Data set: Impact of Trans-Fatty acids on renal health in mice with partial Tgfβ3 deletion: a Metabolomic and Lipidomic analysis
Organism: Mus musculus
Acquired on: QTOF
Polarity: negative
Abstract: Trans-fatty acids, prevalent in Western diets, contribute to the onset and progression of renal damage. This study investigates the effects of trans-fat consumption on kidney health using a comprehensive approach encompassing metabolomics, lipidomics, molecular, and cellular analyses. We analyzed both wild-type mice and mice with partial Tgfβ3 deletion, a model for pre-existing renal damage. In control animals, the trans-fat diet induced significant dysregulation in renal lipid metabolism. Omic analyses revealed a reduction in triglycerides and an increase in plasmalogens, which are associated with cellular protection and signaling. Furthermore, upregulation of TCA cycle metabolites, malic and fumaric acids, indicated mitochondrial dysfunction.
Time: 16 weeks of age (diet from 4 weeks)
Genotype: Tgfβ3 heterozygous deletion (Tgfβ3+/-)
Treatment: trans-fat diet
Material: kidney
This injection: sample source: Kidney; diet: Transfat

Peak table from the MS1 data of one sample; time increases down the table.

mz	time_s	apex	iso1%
147.940	1609	1.0e3	-
1024.942	1609	9.3e2	-
116.986	1611	1.5e3	-
204.956	1611	1.1e3	-
140.996	1611	9.2e2	-
227.968	1611	8.9e2	-
105.014	1612	1.1e3	-
412.973	1612	9.7e2	-
114.949	1612	9.0e2	-
889.938	1612	8.8e2	-
304.984	1613	1.1e3	-
294.985	1613	1.1e3	-
180.914	1614	1.4e3	-
104.996	1614	1.1e3	-
180.900	1615	1.8e3	-
178.978	1615	1.4e3	-
728.810	1615	1.0e3	-
172.868	1615	9.9e2	-
780.822	1615	9.3e2	-
474.977	1616	1.2e3	-
213.916	1616	9.8e2	-
157.932	1617	1.0e3	-
188.933	1618	9.8e2	-
290.986	1618	8.7e2	-
134.961	1619	9.9e2	-
263.867	1620	9.5e2	-
397.227	1622	1.1e3	-
262.910	1622	8.9e2	-
624.965	1622	8.7e2	-
129.880	1623	1.3e3	-
258.891	1623	8.9e2	-
174.908	1624	9.1e2	-
199.899	1625	1.0e3	-
114.949	1625	9.7e2	-
353.202	1626	1.8e3	-
131.969	1627	1.0e3	-
297.901	1627	1.0e3	-
411.880	1627	9.5e2	-
424.911	1627	9.0e2	-
1024.929	1628	9.1e2	-
